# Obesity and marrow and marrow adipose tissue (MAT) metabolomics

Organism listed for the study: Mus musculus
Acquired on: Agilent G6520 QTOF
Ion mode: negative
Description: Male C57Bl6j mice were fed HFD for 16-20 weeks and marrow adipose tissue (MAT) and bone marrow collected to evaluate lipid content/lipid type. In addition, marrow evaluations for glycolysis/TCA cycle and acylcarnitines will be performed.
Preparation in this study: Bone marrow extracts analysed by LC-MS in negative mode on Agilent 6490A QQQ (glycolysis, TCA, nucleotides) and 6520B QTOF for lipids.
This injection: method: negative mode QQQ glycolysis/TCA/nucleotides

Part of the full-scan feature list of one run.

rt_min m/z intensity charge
0.92 330.923 2.1e3 -
1.25 623.323 2.2e3 1
1.51 417.327 1.7e3 -
1.53 617.268 2.6e3 -
1.53 657.304 1.8e3 1
1.53 597.275 1.7e3 -
1.55 613.278 1.9e3 -
1.55 675.310 1.6e3 -
1.61 390.132 2.0e3 -
1.61 474.250 1.8e3 -
1.61 253.022 1.7e3 -
1.63 388.137 4.4e3 -
1.63 331.110 3.3e3 -
1.63 248.046 2.9e3 -
1.63 316.066 2.7e3 -
1.63 317.097 2.3e3 -
1.63 545.281 2.0e3 -
1.63 304.067 1.9e3 -
1.65 249.038 1.1e4 -
1.65 325.023 9.7e3 1
1.65 345.094 8.6e3 1
1.65 274.055 6.5e3 -
1.65 339.038 4.5e3 1
1.65 515.285 3.4e3 -
1.65 331.106 3.3e3 -
1.65 502.256 3.2e3 -
1.65 472.252 2.9e3 -
1.65 276.054 2.5e3 -
1.65 288.070 2.5e3 -
1.65 329.097 2.4e3 -
1.65 132.870 1.7e3 -
1.66 488.280 3.2e3 -
1.66 513.293 3.0e3 -
1.66 473.259 2.1e3 -
1.66 505.278 1.9e3 -
1.66 500.257 1.7e3 -
1.66 689.351 1.7e3 -
1.68 470.257 4.9e3 -
1.68 529.293 4.0e3 -
1.68 486.255 3.4e3 -
1.68 433.299 3.3e3 -
1.68 531.291 2.4e3 -
1.68 462.270 2.3e3 -
1.68 635.358 2.2e3 -
1.68 530.308 2.2e3 -
1.68 664.341 1.6e3 -
1.68 415.182 1.6e3 -
1.71 160.844 3.9e3 -
1.71 771.369 2.9e3 1
1.71 755.373 2.5e3 1
1.71 637.336 2.4e3 1
1.71 789.369 2.2e3 -
1.71 753.379 2.1e3 -
1.71 759.366 1.9e3 -
1.71 642.310 1.7e3 -
1.71 829.406 1.7e3 -
1.73 461.271 7.1e3 -
1.73 162.841 4.0e3 -
1.73 463.267 4.0e3 1
1.73 657.310 3.9e3 -
1.73 697.348 3.3e3 1
1.73 407.283 2.4e3 -
1.73 565.279 2.3e3 -
1.73 667.322 1.9e3 1
1.73 693.340 1.8e3 -
1.75 431.189 1.9e3 -
1.76 444.243 2.6e3 -
1.78 487.284 1.0e4 -
1.81 433.298 3.1e3 -
1.81 395.160 2.5e3 -
1.83 489.278 6.3e3 1
1.83 471.206 4.7e3 -
1.83 613.280 4.6e3 -
1.83 689.319 4.4e3 -
1.83 569.260 4.1e3 -
1.83 687.316 3.2e3 1
1.83 423.180 2.9e3 -
1.83 683.330 2.9e3 1
1.83 465.214 2.7e3 -
1.83 745.349 2.6e3 1
1.83 459.201 2.3e3 -
1.83 759.360 1.9e3 1
1.83 385.164 1.8e3 -
1.83 785.379 1.8e3 -
1.83 801.385 1.7e3 -
1.83 379.165 1.7e3 -
1.85 527.240 5.8e3 -
1.85 545.243 5.3e3 -
1.85 573.248 4.9e3 -
1.85 597.279 4.9e3 -
1.85 539.246 4.9e3 1
1.85 731.341 4.6e3 -
1.85 571.256 4.2e3 -
1.85 467.209 4.1e3 -
1.85 515.251 4.1e3 -
1.85 577.270 3.8e3 1
1.85 729.352 3.7e3 -
1.85 715.338 3.6e3 1
1.85 627.293 3.4e3 1
1.85 699.348 3.3e3 -
1.85 495.223 3.2e3 -
1.85 701.336 3.0e3 1
1.85 727.358 2.9e3 -
1.85 473.236 2.8e3 -
1.85 635.333 2.7e3 1
1.85 563.276 2.5e3 -
1.85 681.345 2.4e3 -
1.85 805.376 2.2e3 -
1.85 787.377 2.2e3 1
1.85 665.331 2.2e3 1
1.85 616.286 1.9e3 -
1.85 725.351 1.9e3 -
1.85 502.238 1.9e3 -
1.85 560.261 1.9e3 -
1.85 803.381 1.9e3 1
1.85 757.374 1.7e3 -
1.86 501.225 6.4e3 -
1.86 541.247 6.2e3 -
1.86 599.276 5.4e3 1
1.86 529.243 5.1e3 -
1.86 513.225 5.1e3 1
1.86 555.251 5.0e3 1
1.86 455.186 5.0e3 -
1.86 673.314 4.7e3 1
1.86 525.245 4.3e3 -
1.86 511.233 4.3e3 -
1.86 603.270 4.0e3 -
1.86 513.293 3.9e3 -
1.86 505.258 3.8e3 -
1.86 517.238 3.4e3 -
1.86 567.270 3.4e3 1
1.86 417.324 3.3e3 -
1.86 733.343 3.0e3 -
1.86 531.260 3.0e3 -
1.86 625.304 2.9e3 1
1.86 669.318 2.7e3 1
1.86 661.321 2.6e3 1
1.86 605.309 2.5e3 -
1.86 705.329 2.4e3 1
1.86 591.283 2.4e3 -
1.86 551.260 2.4e3 -
1.86 472.247 2.3e3 -
1.86 651.308 2.3e3 -
1.86 549.271 2.2e3 -
1.86 743.355 2.1e3 1
1.86 709.349 2.0e3 -
1.86 500.227 1.9e3 -
1.86 484.223 1.9e3 -
1.86 401.200 1.9e3 -
1.86 716.341 1.7e3 -
1.86 735.358 1.7e3 -
1.86 845.411 1.6e3 1
1.86 584.270 1.6e3 -
1.88 657.304 5.9e3 1
1.88 497.221 5.3e3 -
1.88 439.181 4.8e3 -
1.88 583.270 4.8e3 1
1.88 481.217 4.0e3 -
1.88 603.279 3.9e3 1
1.88 553.255 3.2e3 1
1.88 537.252 3.2e3 -
1.88 433.220 3.2e3 -
1.88 547.260 3.2e3 1
1.88 509.239 3.0e3 1
1.88 663.338 2.9e3 -
1.88 653.323 2.8e3 1
1.88 459.211 2.8e3 -
1.88 695.343 2.7e3 1
1.88 649.298 2.7e3 1
1.88 549.281 2.7e3 1
1.88 403.194 2.6e3 -
1.88 479.220 2.5e3 -
1.88 711.344 2.5e3 1
1.88 437.194 2.4e3 -
1.88 773.370 2.3e3 1
1.88 533.260 2.2e3 -
1.88 593.280 2.2e3 -
1.88 769.385 1.9e3 1
1.88 741.362 1.9e3 -
1.88 719.342 1.8e3 -
1.88 721.340 1.7e3 -
1.89 543.238 9.4e3 1
1.89 619.279 4.5e3 1
1.89 655.316 4.4e3 -
1.89 643.301 4.3e3 -
1.89 641.303 4.2e3 -
1.89 445.202 3.8e3 -
1.89 629.290 3.7e3 1
1.89 453.198 3.6e3 -
1.89 561.260 3.5e3 -
1.89 373.186 3.4e3 -
1.89 457.191 3.4e3 -
1.89 639.316 3.4e3 1
1.89 595.285 3.3e3 -
1.89 611.287 3.2e3 1
1.89 491.253 3.1e3 -
1.89 116.909 3.0e3 -
1.89 477.238 2.9e3 1
1.89 449.227 2.8e3 1
1.89 635.316 2.6e3 -
1.89 693.325 2.6e3 1
1.89 475.249 2.6e3 -
1.89 589.267 2.6e3 -
1.89 789.376 2.6e3 1
1.89 677.321 2.6e3 -
1.89 375.187 2.4e3 -
1.89 535.252 2.4e3 1
1.89 679.342 2.3e3 -
1.89 605.301 2.3e3 1
1.89 703.327 2.3e3 -
1.89 609.291 2.2e3 1
1.89 771.377 2.1e3 -
1.89 387.172 2.1e3 -
1.89 421.201 2.0e3 -
1.91 493.237 5.3e3 -
1.91 463.225 4.1e3 1
1.91 587.273 3.8e3 -
1.91 521.256 3.7e3 1
1.91 565.286 3.7e3 1
1.91 155.073 3.5e3 -
1.91 713.345 3.2e3 -
1.91 118.906 3.2e3 -
1.91 431.214 3.0e3 -
1.91 407.195 2.9e3 -
1.91 669.322 2.7e3 1
1.91 415.203 2.3e3 -
1.91 419.207 2.3e3 -
1.91 417.210 2.2e3 -
1.91 357.184 2.2e3 -
1.91 329.155 1.8e3 -
1.91 355.163 1.7e3 -
1.91 347.173 1.7e3 -
1.93 283.268 3.2e4 1
1.93 108.998 1.6e4 -
1.93 469.200 5.7e3 -
1.93 659.306 4.7e3 1
1.93 113.062 4.0e3 -
1.93 519.239 3.2e3 -
1.93 409.174 3.1e3 -
1.93 333.162 2.8e3 -
1.93 645.301 2.7e3 -
1.93 391.198 2.7e3 -
1.93 405.188 2.3e3 -
1.93 241.113 2.3e3 -
1.93 76.972 2.1e3 -
1.93 225.116 1.8e3 -
1.93 185.086 1.7e3 -
1.93 139.078 1.7e3 -
1.94 447.225 4.9e3 -
1.94 271.124 1.7e3 -
1.96 389.186 5.6e3 -
1.96 123.014 5.2e3 -
1.96 581.283 4.0e3 -
1.96 413.184 2.4e3 -
1.96 331.166 1.9e3 -
1.96 169.089 1.7e3 -
1.96 674.318 1.7e3 -
1.98 542.253 2.0e3 -
1.98 359.176 1.9e3 -
1.99 59.015 4.6e3 -
2.01 197.810 6.1e3 -
2.01 195.813 4.9e3 -
2.01 186.976 1.8e3 -
2.03 199.807 2.5e3 -
2.04 258.924 6.5e3 1
2.04 615.281 5.8e3 -
2.04 529.236 4.9e3 -
2.04 312.913 3.0e3 -
2.04 395.162 2.2e3 -
2.04 266.807 2.2e3 -
2.04 365.147 2.1e3 -
2.06 617.274 8.2e3 1
2.06 483.209 7.3e3 -
2.06 425.169 6.8e3 1
2.06 485.215 6.8e3 -
2.06 427.177 6.8e3 1
2.06 691.312 5.4e3 1
2.06 441.180 5.3e3 1
2.06 487.215 5.1e3 -
2.06 515.221 4.6e3 -
2.06 369.141 3.7e3 -
2.06 411.172 3.4e3 -
2.06 381.144 3.1e3 -
2.06 268.804 3.1e3 -
2.06 355.149 3.1e3 1
2.06 397.161 3.1e3 -
2.06 463.201 2.7e3 -
2.06 472.242 2.5e3 -
2.06 270.800 2.3e3 -
2.06 365.142 2.1e3 -
2.06 283.102 1.7e3 -
2.06 92.929 1.7e3 -
2.08 501.215 1.0e4 1
2.08 499.210 8.5e3 1
2.08 331.106 3.0e3 -
2.08 531.238 2.9e3 -
2.08 367.142 2.3e3 -
2.08 484.226 2.1e3 -
2.08 358.159 1.9e3 -
2.08 565.272 1.8e3 -
2.08 351.136 1.7e3 -
2.09 247.044 2.5e4 -
2.09 249.038 1.1e4 1
2.09 557.246 7.1e3 1
2.09 261.060 5.6e3 1
2.09 471.212 4.3e3 -
2.09 317.108 2.5e3 -
2.09 353.141 2.1e3 -
2.11 135.897 7.4e3 -
2.11 413.173 3.7e3 -
2.11 132.902 3.6e3 -
2.11 388.143 3.2e3 -
2.11 137.894 3.0e3 -
2.11 547.247 2.7e3 -
2.11 407.193 2.5e3 1
2.11 274.056 2.2e3 -
2.13 134.896 6.3e4 -
2.13 311.126 2.1e3 -
2.13 715.345 1.7e3 -
2.14 136.894 2.3e4 -
2.14 559.251 6.9e3 -
2.14 329.104 5.2e3 -
2.14 587.262 2.9e3 -
2.14 357.141 2.9e3 -
2.14 315.117 2.7e3 -
2.16 443.179 7.4e3 -
2.16 453.179 3.6e3 -
2.16 372.145 2.9e3 -
2.16 574.252 2.1e3 -
2.18 429.187 6.2e3 -
2.18 631.283 5.6e3 1
2.18 248.047 3.5e3 -
2.18 355.153 2.8e3 -
2.18 955.977 2.5e3 -
2.18 347.103 1.7e3 -
2.19 585.347 2.6e4 1
2.19 194.908 5.8e3 1
2.19 371.151 5.8e3 -
2.19 114.936 4.1e3 -
2.19 417.174 2.3e3 -
2.19 560.254 2.2e3 -
2.19 283.099 1.8e3 -
2.19 618.288 1.7e3 -
2.21 116.930 7.3e4 -
2.21 621.324 3.6e4 1
2.21 117.930 8.8e3 -
2.21 383.149 3.8e3 -
2.21 158.914 3.5e3 -
2.21 415.178 3.5e3 -
2.21 313.113 3.4e3 -
2.21 132.904 3.2e3 -
2.21 118.930 3.1e3 -
2.21 160.913 3.0e3 -
2.21 100.935 2.8e3 -
2.21 583.304 2.6e3 1
2.23 575.251 9.6e3 1
2.23 573.244 7.8e3 -
2.23 387.150 7.7e3 -
2.23 389.153 4.4e3 -
2.23 385.154 4.0e3 -
2.23 373.154 3.2e3 -
2.23 563.258 2.5e3 1
2.23 653.312 2.3e3 -
2.23 493.228 2.0e3 -
2.23 128.037 1.7e3 -
2.24 461.188 1.1e4 -
2.24 519.224 1.0e4 1
2.24 535.225 9.4e3 1
2.24 517.217 9.3e3 -
2.24 445.189 9.2e3 -
2.24 649.290 8.3e3 1
2.24 591.254 7.9e3 1
2.24 633.288 7.5e3 1
2.24 459.189 7.1e3 -
2.24 533.226 6.8e3 1
2.24 609.265 6.1e3 -
2.24 665.293 6.0e3 1
2.24 579.258 6.0e3 -
2.24 647.283 5.9e3 1
2.24 431.184 5.8e3 -
2.24 457.189 5.8e3 -
2.24 401.163 5.7e3 -
2.24 561.251 5.7e3 -
2.24 475.197 5.5e3 -
2.24 723.328 5.2e3 -
2.24 463.193 5.1e3 -
2.24 589.254 5.1e3 1
2.24 531.229 5.0e3 1
2.24 403.169 5.0e3 -
2.24 563.250 4.9e3 -
2.24 343.121 4.9e3 -
2.24 705.322 4.8e3 1
2.24 605.266 4.8e3 1
2.24 447.198 4.7e3 -
2.24 721.323 4.0e3 1
2.24 549.238 3.9e3 -
2.24 327.121 3.9e3 -
2.24 663.298 3.8e3 -
2.24 399.155 3.8e3 -
2.24 637.293 3.8e3 -
